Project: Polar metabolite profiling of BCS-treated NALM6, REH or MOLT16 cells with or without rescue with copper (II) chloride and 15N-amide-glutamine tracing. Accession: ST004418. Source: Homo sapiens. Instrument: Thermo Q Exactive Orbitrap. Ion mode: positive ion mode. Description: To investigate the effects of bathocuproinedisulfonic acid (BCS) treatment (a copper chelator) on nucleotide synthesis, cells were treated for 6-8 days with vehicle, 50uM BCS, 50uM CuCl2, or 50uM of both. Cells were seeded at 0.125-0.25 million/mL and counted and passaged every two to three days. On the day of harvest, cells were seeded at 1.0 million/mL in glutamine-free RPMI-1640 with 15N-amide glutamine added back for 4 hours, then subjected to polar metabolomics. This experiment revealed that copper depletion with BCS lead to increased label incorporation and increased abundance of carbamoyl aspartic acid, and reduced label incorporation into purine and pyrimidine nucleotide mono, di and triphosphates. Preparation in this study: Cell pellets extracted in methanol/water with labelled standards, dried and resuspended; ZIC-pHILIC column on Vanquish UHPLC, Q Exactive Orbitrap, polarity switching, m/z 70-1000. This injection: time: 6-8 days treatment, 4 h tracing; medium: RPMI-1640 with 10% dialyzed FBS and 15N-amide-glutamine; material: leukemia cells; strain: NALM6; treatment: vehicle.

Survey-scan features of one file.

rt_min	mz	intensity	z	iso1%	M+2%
0.12	98.071	9.0e5	-	-	-
0.22	154.990	8.4e5	1	4	-
0.46	85.076	2.2e6	-	-	-
0.97	85.076	1.8e6	-	-	-
1.13	85.076	1.9e6	-	-	-
1.23	124.087	1.8e6	1	7	-
1.65	85.076	1.5e6	-	-	-
1.70	904.587	3.7e6	1	50	28
1.70	790.554	2.3e6	1	48	-
1.70	627.531	1.4e6	1	46	-
1.70	814.556	1.1e6	1	41	15
1.70	838.551	1.1e6	1	55	-
1.70	84.508	1.0e6	-	-	-
1.70	836.537	9.9e5	1	46	-
1.70	762.523	9.3e5	1	50	28
1.70	788.540	9.2e5	1	51	-
1.70	902.571	8.6e5	1	58	-
1.70	812.542	7.3e5	1	56	-
1.72	902.390	1.1e6	1	58	16
1.72	750.534	1.1e6	-	-	-
1.72	674.281	8.2e5	1	37	-
1.72	740.520	7.7e5	-	-	-
1.72	748.520	7.2e5	1	52	-
1.74	811.600	7.2e6	-	-	-
1.74	768.547	5.1e6	1	48	23
1.74	724.523	1.9e6	1	45	17
1.74	766.531	1.8e6	1	46	-
1.74	856.577	1.7e6	1	61	-
1.74	854.562	1.5e6	-	-	-
1.74	752.551	1.2e6	1	49	28
1.74	814.625	1.2e6	1	44	-
1.74	797.619	1.2e6	1	48	18
1.74	837.611	8.7e5	-	-	-
1.74	882.597	7.3e5	1	37	20
1.77	772.578	1.7e6	1	51	-
1.77	392.286	1.5e6	-	-	-
1.79	768.583	4.9e6	1	46	-
1.79	834.597	3.5e6	1	51	-
1.79	792.584	1.8e6	1	62	-
1.79	774.593	1.3e6	1	57	11
